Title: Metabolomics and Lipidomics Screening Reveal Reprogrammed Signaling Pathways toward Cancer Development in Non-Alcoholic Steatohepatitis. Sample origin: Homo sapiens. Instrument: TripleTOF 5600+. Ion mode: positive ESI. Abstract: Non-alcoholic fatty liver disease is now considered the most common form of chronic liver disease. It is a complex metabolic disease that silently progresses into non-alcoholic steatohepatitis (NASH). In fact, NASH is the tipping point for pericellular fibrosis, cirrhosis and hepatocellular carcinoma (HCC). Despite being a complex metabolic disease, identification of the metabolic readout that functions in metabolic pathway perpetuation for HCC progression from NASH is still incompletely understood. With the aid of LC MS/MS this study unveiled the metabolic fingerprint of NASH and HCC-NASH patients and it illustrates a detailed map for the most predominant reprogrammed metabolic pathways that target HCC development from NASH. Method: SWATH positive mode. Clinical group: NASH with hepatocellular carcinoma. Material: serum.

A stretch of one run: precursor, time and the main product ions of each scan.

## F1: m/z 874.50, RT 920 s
BIG PEAKS (>20%): m/z 398.1938,857.8713,860.4819,861.5913,863.5053,865.5046,867.4727,868.5900,868.9905,874.5116

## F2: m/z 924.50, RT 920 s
BIG PEAKS (>20%): m/z 120.0797,416.2164,855.4034,901.7206,907.2325,913.4858,913.8793,916.0543,922.0070,922.9695

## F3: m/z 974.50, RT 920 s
BIG PEAKS (>20%): m/z 416.2137,417.2247,702.3358,955.0007,961.5148,964.5018,965.2502,970.0095,971.5179,971.7844

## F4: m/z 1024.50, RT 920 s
BIG PEAKS (>20%): m/z 416.2154,702.3533,1002.0233,1011.9568,1012.2428,1012.5205,1013.1657,1019.8516,1021.0237,1022.9608

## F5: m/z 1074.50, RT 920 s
BIG PEAKS (>20%): m/z 416.2172,702.3484,1048.5708,1053.1158,1054.0404,1056.5161,1061.9448,1062.0640,1069.5480,1071.5530

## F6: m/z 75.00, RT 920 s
BIG PEAKS (>20%): m/z 59.0495,69.0440
MID-SIZE PEAKS (5-20%): m/z 53.0021,56.0478,60.0793,61.0301
SMALL PEAKS (<5%): m/z 51.0249,58.0632,60.0496,73.0636

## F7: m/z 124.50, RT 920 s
BIG PEAKS (>20%): m/z 58.0640,59.0489,59.0722,65.0375,73.0634,118.0860
MID-SIZE PEAKS (5-20%): m/z 91.0539,107.0680,121.0243,122.0918

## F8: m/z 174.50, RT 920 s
BIG PEAKS (>20%): m/z 105.0677,130.0747,135.0433,135.0950,149.0229,158.1543,159.0886,159.1503,163.0383,170.0922

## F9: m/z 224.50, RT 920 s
BIG PEAKS (>20%): m/z 91.0520,93.0676,149.0227,159.0649,165.0531,175.1477,205.1579,214.2523,220.1845
MID-SIZE PEAKS (5-20%): m/z 131.0852

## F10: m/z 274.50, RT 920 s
BIG PEAKS (>20%): m/z 149.0242,256.3028
MID-SIZE PEAKS (5-20%): m/z 150.0279,205.0860,250.2555,257.3058,262.2549
SMALL PEAKS (<5%): m/z 57.0709,119.0489,201.0491

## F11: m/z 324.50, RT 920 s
BIG PEAKS (>20%): m/z 98.9832,174.9906,251.0011,277.2143,279.2317,307.2480,309.2126,312.3241,313.3310,314.3398

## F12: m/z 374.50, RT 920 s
BIG PEAKS (>20%): m/z 105.0691,119.0477,149.0223,268.2624,351.1912,353.2038,354.2325,355.2200,358.2964,369.2552

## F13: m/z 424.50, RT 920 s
BIG PEAKS (>20%): m/z 119.0473,267.1201,387.1816,409.1619,410.1698
MID-SIZE PEAKS (5-20%): m/z 105.0693,401.1347,409.2830,411.1787,416.3088

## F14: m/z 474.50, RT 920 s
BIG PEAKS (>20%): m/z 184.0728,287.1377,299.1371,341.0168,429.0899,445.1186,468.3099,469.3047
MID-SIZE PEAKS (5-20%): m/z 147.0642,444.1504

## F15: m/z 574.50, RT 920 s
BIG PEAKS (>20%): m/z 298.2748,556.1230,563.3367,566.2305,566.3882,567.1662,568.1664,569.1979,570.2090,572.2318

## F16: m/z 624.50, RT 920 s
BIG PEAKS (>20%): m/z 280.2623,298.2688,355.0688,610.1804,611.1788,612.1687,619.4794,620.3534,621.2099,622.2158

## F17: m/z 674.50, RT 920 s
BIG PEAKS (>20%): m/z 280.2625,281.2659,298.2730,651.3634
MID-SIZE PEAKS (5-20%): m/z 299.2758,429.0919,651.2192,652.3832,654.4008,661.3253

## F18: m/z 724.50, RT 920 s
BIG PEAKS (>20%): m/z 280.2633,409.1626,425.1417,701.3433,708.4069,709.3222,710.3284,713.3694,715.2766,717.3561

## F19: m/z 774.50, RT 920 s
BIG PEAKS (>20%): m/z 298.2737,409.1633,758.2359,759.2494,760.2216,765.4754,767.3473,767.5231,768.4719,772.5383

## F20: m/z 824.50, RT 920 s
BIG PEAKS (>20%): m/z 425.1381,547.2245,806.5065,808.9605,816.5842,818.5078,820.4283
MID-SIZE PEAKS (5-20%): m/z 627.3086,801.3819,802.5720

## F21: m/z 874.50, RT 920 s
BIG PEAKS (>20%): m/z 120.0792,526.2668,855.5098,862.4943,863.9393,864.4935,865.2275,865.4432,868.5246,870.4075

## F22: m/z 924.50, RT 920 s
BIG PEAKS (>20%): m/z 120.0787,416.2072,702.3373,905.7263,915.9360,917.8845,919.4884,921.4487,922.0017,922.2551

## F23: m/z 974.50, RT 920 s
BIG PEAKS (>20%): m/z 120.0811,136.0766,416.2182,585.1738,702.3590,961.3780,967.4830,970.8126,971.5771,972.5651

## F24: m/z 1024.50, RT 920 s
BIG PEAKS (>20%): m/z 288.1522,416.2161,702.3479,1008.4106,1012.5320,1014.6392,1016.9420,1019.5756,1020.1576,1020.2573

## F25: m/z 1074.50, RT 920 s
BIG PEAKS (>20%): m/z 416.2121,702.3460,816.4338,1025.5479,1040.9122,1059.4275,1061.5042,1067.7986,1069.3002,1072.2966

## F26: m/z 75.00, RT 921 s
BIG PEAKS (>20%): m/z 59.0502
MID-SIZE PEAKS (5-20%): m/z 53.0015,53.0388,57.0602,60.0511,61.0304,69.0452,72.0808,73.0641
SMALL PEAKS (<5%): m/z 50.0178

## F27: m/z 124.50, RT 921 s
BIG PEAKS (>20%): m/z 58.0655,59.0497,118.0866
MID-SIZE PEAKS (5-20%): m/z 59.0722,65.0389,72.0795,91.0522,108.0793,115.0637,122.0946

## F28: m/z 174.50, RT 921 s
BIG PEAKS (>20%): m/z 73.0635,77.0394,105.0689,107.0495,115.0581,135.0434,149.0244,158.1533,162.1087,163.0401

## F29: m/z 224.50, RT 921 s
BIG PEAKS (>20%): m/z 93.0698,95.0861,149.0241,159.0672,165.0581,205.1605,207.1706,214.2526,219.1764,220.1830

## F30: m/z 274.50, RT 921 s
BIG PEAKS (>20%): m/z 149.0235,256.3006
MID-SIZE PEAKS (5-20%): m/z 119.0491,150.0262,205.0861,250.2512,257.2980,262.2543
SMALL PEAKS (<5%): m/z 121.0288,201.0457

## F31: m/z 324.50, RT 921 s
BIG PEAKS (>20%): m/z 98.9818,112.8940,174.9911,251.0008,279.2302,307.2462,312.3227,313.3319,314.3414,315.3424

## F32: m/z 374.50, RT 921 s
BIG PEAKS (>20%): m/z 105.0687,119.0479,149.0208,268.2610,351.1921,353.2036,354.2299,358.2931,359.2989,367.1953

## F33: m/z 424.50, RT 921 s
BIG PEAKS (>20%): m/z 119.0482,267.1197,409.1633
MID-SIZE PEAKS (5-20%): m/z 387.1745,409.2724,410.1636,411.1901,411.2851,416.3214,419.2118

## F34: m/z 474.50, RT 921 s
BIG PEAKS (>20%): m/z 184.0728,299.1388,341.0203,429.0833,429.3002,445.1167,446.1207,468.3085,469.2931
MID-SIZE PEAKS (5-20%): m/z 287.1374

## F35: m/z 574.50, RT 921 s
BIG PEAKS (>20%): m/z 551.1878,563.3325,566.2311,566.3853,567.1736,568.1555,569.1993,570.2021,571.2866
MID-SIZE PEAKS (5-20%): m/z 572.2307

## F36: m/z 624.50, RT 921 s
BIG PEAKS (>20%): m/z 280.2647,298.2735,355.0708,606.3629,610.1843,611.1895,612.1857,613.1863,621.2036,622.2118

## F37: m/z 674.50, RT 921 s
BIG PEAKS (>20%): m/z 280.2643,281.2666,298.2739,651.3766
MID-SIZE PEAKS (5-20%): m/z 299.2779,481.1305,652.3727,653.3771,666.4855,669.3269

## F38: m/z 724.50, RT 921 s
BIG PEAKS (>20%): m/z 280.2661,298.2758,409.1631,702.4464,704.5505,708.1867,710.3708,713.3546,714.4154,715.3762

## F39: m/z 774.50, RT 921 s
BIG PEAKS (>20%): m/z 409.1584,410.1644,755.4249,757.9299,758.2244,759.2358,760.2149,767.5426,769.4977,770.4483

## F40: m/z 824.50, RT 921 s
BIG PEAKS (>20%): m/z 425.1358,426.1394,529.2256,547.2188,809.3997,811.5405,815.5101,816.3657,818.4707,822.7463

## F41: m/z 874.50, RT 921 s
BIG PEAKS (>20%): m/z 120.0789,852.8303,853.3063,853.5083,854.2156,857.5287,858.5995,864.5526,868.4555,869.1382

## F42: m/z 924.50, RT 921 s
BIG PEAKS (>20%): m/z 120.0776,416.2107,903.8339,909.3552,911.8333,915.5290,918.4596,920.0963,921.4884,922.8574

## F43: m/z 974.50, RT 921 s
BIG PEAKS (>20%): m/z 416.2133,569.2102,585.1801,702.3442,941.5920,956.5190,960.5124,964.5072,969.2484,970.4538

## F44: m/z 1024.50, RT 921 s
BIG PEAKS (>20%): m/z 248.1233,288.1569,416.2155,454.1726,702.3371,997.5153,1008.2734,1017.8465,1018.5837,1022.6033

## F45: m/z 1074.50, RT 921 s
BIG PEAKS (>20%): m/z 288.1559,416.2121,702.3478,1053.0809,1053.4586,1055.3101,1057.1141,1060.4287,1060.9867,1068.9126

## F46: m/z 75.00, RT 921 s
BIG PEAKS (>20%): m/z 59.0502
MID-SIZE PEAKS (5-20%): m/z 53.0039,60.0458,60.0810,61.0287,61.0523,69.0439,70.0666,72.0805
SMALL PEAKS (<5%): m/z 53.0411

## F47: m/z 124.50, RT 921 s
BIG PEAKS (>20%): m/z 58.0640,59.0480,118.0850
MID-SIZE PEAKS (5-20%): m/z 59.0718,65.0367,72.0797,73.0653,119.0901,121.0268,122.0913

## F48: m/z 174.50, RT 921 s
BIG PEAKS (>20%): m/z 73.0640,107.0480,128.0635,135.0443,135.1042,149.0241,149.1036,158.1541,162.1114,170.0977

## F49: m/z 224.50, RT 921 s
BIG PEAKS (>20%): m/z 91.0533,145.1006,149.0237,205.1576,214.2519,215.2568,217.1028,220.1808
MID-SIZE PEAKS (5-20%): m/z 77.0377,159.0637

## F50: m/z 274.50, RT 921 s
BIG PEAKS (>20%): m/z 149.0233,256.2994
MID-SIZE PEAKS (5-20%): m/z 150.0257,205.0845,250.2525,257.3030,262.2512
SMALL PEAKS (<5%): m/z 95.0847,119.0483,121.0268

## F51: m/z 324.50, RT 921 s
BIG PEAKS (>20%): m/z 98.9821,174.9913,279.2282,280.2355,283.1815,307.2455,312.3231,313.3276,314.3387,320.2527

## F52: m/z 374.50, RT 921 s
BIG PEAKS (>20%): m/z 85.0285,105.0702,119.0486,149.0227,268.2650,269.2676,351.1927,353.2096,358.2934,359.2946

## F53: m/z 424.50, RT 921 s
BIG PEAKS (>20%): m/z 119.0487,267.1221,409.1653,409.2844,410.1648
MID-SIZE PEAKS (5-20%): m/z 387.1862,407.1943,411.1519,411.2868,416.3104

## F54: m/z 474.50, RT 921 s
BIG PEAKS (>20%): m/z 184.0752,287.1380,299.1411,341.0193,429.0925,429.3005,445.1234,464.2718,468.3092,469.3102

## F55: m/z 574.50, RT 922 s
BIG PEAKS (>20%): m/z 563.3418,566.2250,566.3707,567.1587,567.2326,568.1624,569.1945,570.2087
MID-SIZE PEAKS (5-20%): m/z 551.1946,553.2622

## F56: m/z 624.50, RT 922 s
BIG PEAKS (>20%): m/z 298.2739,355.0680,577.2205,604.3354,610.1830,611.1902,612.1839,613.1833,613.3179,621.2013

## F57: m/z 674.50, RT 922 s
BIG PEAKS (>20%): m/z 280.2653,281.2683,298.2767,299.2772,651.3713,652.3749
MID-SIZE PEAKS (5-20%): m/z 429.0890,653.3629,659.2739,667.3648

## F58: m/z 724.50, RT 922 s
BIG PEAKS (>20%): m/z 409.1626,701.3857,702.3387,703.3405,705.3423,707.3598,713.3782,715.3576,717.3396,717.5961

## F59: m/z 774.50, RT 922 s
BIG PEAKS (>20%): m/z 280.2641,409.1598,410.1608,411.1492,757.5392,758.2194,759.2328,761.2347,766.4064,769.3132

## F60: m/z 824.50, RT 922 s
BIG PEAKS (>20%): m/z 120.0784,425.1312,426.1379,506.2551,804.4349,806.4747,816.1555,816.4092,818.5328,820.4321

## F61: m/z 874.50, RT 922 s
BIG PEAKS (>20%): m/z 854.4852,856.8350,857.5161,858.5304,859.9302,860.3316,861.5977,862.5917,865.3984,872.4562

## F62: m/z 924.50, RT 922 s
BIG PEAKS (>20%): m/z 120.0801,416.2181,702.3510,906.5737,907.4609,912.3528,915.4506,916.5323,922.0203,922.5012

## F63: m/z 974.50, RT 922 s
BIG PEAKS (>20%): m/z 416.2163,569.1916,954.2582,962.1980,969.5070,971.0319,971.5424,972.1736,972.5592,972.7501

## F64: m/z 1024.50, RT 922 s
BIG PEAKS (>20%): m/z 416.2131,702.3439,1010.5793,1011.0648,1012.3051,1014.6625,1017.9604,1018.0972,1020.9652,1022.4568

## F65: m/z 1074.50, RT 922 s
BIG PEAKS (>20%): m/z 416.2157,1052.4583,1055.5231,1057.3781,1064.2570,1065.9823,1066.6746,1070.6084,1072.2009,1074.5109

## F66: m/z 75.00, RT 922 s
BIG PEAKS (>20%): m/z 59.0490,69.0449
MID-SIZE PEAKS (5-20%): m/z 53.0036,53.0394,60.0502,60.0818,61.0357,70.0636,72.0805
SMALL PEAKS (<5%): m/z 68.0449

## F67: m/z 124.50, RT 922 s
BIG PEAKS (>20%): m/z 58.0655,59.0490,65.0393,118.0866
MID-SIZE PEAKS (5-20%): m/z 59.0746,72.0817,73.0655,91.0542,121.0328,121.0913

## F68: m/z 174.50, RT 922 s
BIG PEAKS (>20%): m/z 59.0478,133.0661,135.0437,135.0952,149.0256,157.0925,158.1533,163.1245,164.1412,170.0967

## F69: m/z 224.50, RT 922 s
BIG PEAKS (>20%): m/z 93.0684,129.0694,149.0227,165.0553,175.1459,177.1266,205.1569,214.2528,216.1446,220.1836

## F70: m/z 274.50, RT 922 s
BIG PEAKS (>20%): m/z 149.0228,256.2992
MID-SIZE PEAKS (5-20%): m/z 150.0267,205.0846,250.2535,262.2549
SMALL PEAKS (<5%): m/z 57.0689,121.0278,257.3059,270.2829

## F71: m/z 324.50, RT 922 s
BIG PEAKS (>20%): m/z 98.9847,112.8952,174.9927,277.2116,279.2297,282.2721,307.2505,312.2298,312.3244,314.3396

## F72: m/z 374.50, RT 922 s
BIG PEAKS (>20%): m/z 105.0699,149.0246,268.2648,269.2681,351.1955,353.2052,354.2418,355.2281,358.2965,359.2963

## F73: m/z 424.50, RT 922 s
BIG PEAKS (>20%): m/z 267.1219,387.1813,409.1631,409.2803,410.1675
MID-SIZE PEAKS (5-20%): m/z 119.0476,414.2096,415.3140,416.3188,419.2234

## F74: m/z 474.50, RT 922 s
BIG PEAKS (>20%): m/z 184.0721,299.1372,341.0155,429.0864,429.3002,430.3038,445.1174,465.3260,468.3070,469.3076

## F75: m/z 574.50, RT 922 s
BIG PEAKS (>20%): m/z 357.2761,533.1434,562.3246,566.2264,566.3701,567.1672,568.1585,569.1978,569.2881,570.2010

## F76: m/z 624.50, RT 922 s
BIG PEAKS (>20%): m/z 280.2625,298.2755,355.0699,577.2208,601.2808,610.1843,611.1846,612.1920,621.2104,622.2130

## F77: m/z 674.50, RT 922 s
BIG PEAKS (>20%): m/z 280.2633,281.2671,298.2744,299.2746,651.3651,669.2617
MID-SIZE PEAKS (5-20%): m/z 481.1337,651.2437,652.3779,659.2731

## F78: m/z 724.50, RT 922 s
BIG PEAKS (>20%): m/z 280.2623,298.2758,409.1605,425.1370,444.1564,705.4042,707.3829,713.3255,715.3216,721.3657

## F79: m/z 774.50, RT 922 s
BIG PEAKS (>20%): m/z 298.2691,409.1569,758.2182,759.2302,760.2275,767.3028,767.5370,768.3541,768.4899,769.2996

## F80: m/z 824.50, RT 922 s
BIG PEAKS (>20%): m/z 120.0815,425.1378,547.2232,804.4336,805.2736,805.4675,806.4862,812.3188,812.5075,814.4527

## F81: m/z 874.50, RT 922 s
BIG PEAKS (>20%): m/z 120.0814,416.2128,577.5194,704.3916,779.4132,850.7610,853.4498,861.6063,863.0584,866.7975

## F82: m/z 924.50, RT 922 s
BIG PEAKS (>20%): m/z 120.0808,416.2187,905.8784,909.4578,910.5977,916.2079,917.3963,919.5428,919.9537,921.3392

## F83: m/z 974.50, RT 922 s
BIG PEAKS (>20%): m/z 416.2121,702.3483,953.3493,959.3903,960.3640,966.5229,967.5705,968.4108,969.5237,970.3949

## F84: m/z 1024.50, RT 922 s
BIG PEAKS (>20%): m/z 120.0797,416.2173,702.3436,1004.5570,1006.7886,1008.3942,1009.4751,1011.0551,1015.4878,1021.2245

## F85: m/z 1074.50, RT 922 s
BIG PEAKS (>20%): m/z 416.2127,702.3429,1051.5642,1052.0897,1056.9028,1061.8495,1063.4915,1067.5226,1069.3752,1069.6302

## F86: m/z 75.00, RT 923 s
BIG PEAKS (>20%): m/z 59.0480
MID-SIZE PEAKS (5-20%): m/z 53.0010,53.0370,56.0499,58.0661,60.0781,61.0332,69.0434,70.0671,72.0820

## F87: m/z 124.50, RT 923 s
BIG PEAKS (>20%): m/z 58.0655,59.0493,59.0726,118.0870
MID-SIZE PEAKS (5-20%): m/z 65.0389,72.0799,73.0644,109.0129,114.0928,121.0293

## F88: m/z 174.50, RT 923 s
BIG PEAKS (>20%): m/z 59.0497,73.0647,105.0690,135.0437,149.0226,158.1540,163.0363,163.1078,170.0938,171.1483

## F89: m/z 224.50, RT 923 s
BIG PEAKS (>20%): m/z 145.0973,149.0220,159.0650,165.0547,177.0558,205.1566,214.2515,217.1043,219.1710
MID-SIZE PEAKS (5-20%): m/z 57.0689

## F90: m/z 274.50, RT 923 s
BIG PEAKS (>20%): m/z 149.0239,256.3022
MID-SIZE PEAKS (5-20%): m/z 119.0498,150.0270,205.0871,250.2544,257.3054,262.2549
SMALL PEAKS (<5%): m/z 81.0703,95.0862

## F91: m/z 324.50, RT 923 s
BIG PEAKS (>20%): m/z 98.9855,174.9918,277.2178,279.2361,295.2298,301.1400,307.2532,312.3281,313.3289,314.3425

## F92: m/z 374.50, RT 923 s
BIG PEAKS (>20%): m/z 105.0701,149.0233,268.2653,351.1962,353.2090,354.2205,358.2956,359.3018
MID-SIZE PEAKS (5-20%): m/z 85.0286,355.0713

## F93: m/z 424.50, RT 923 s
BIG PEAKS (>20%): m/z 119.0480,267.1214,401.1381,409.1620,409.2788,410.1610,414.2132,415.2221
MID-SIZE PEAKS (5-20%): m/z 387.1780,411.2849

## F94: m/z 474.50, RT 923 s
BIG PEAKS (>20%): m/z 184.0729,429.2990,430.3022,445.1185,468.3065
MID-SIZE PEAKS (5-20%): m/z 299.1375,341.0170,447.3111,469.3123,471.2826

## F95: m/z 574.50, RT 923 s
BIG PEAKS (>20%): m/z 551.2070,563.3296,564.3478,566.2340,567.1674,568.1613,569.2007,570.2057
MID-SIZE PEAKS (5-20%): m/z 568.2872,571.3034

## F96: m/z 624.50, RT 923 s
BIG PEAKS (>20%): m/z 280.2629,298.2748,355.0710,607.3658,610.1846,611.1868,612.1792,613.1906,621.2101,622.2195

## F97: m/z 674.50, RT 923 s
BIG PEAKS (>20%): m/z 280.2638,281.2666,298.2725,651.3690,659.2891
MID-SIZE PEAKS (5-20%): m/z 299.2769,652.3702,657.3343,668.2084,671.3285

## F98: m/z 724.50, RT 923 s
BIG PEAKS (>20%): m/z 280.2619,298.2728,409.1619,702.3469,709.3089,711.3790,712.4072,713.3260,721.3610,722.3654

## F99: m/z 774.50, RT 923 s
BIG PEAKS (>20%): m/z 280.2652,409.1632,410.1653,756.5110,758.2262,759.2335,760.2360,760.4247,762.2258,764.3839

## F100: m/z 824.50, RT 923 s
BIG PEAKS (>20%): m/z 425.1348,807.4731,812.2850,815.4366,817.4496,818.4727,819.1962,819.4336,821.4231,822.2568
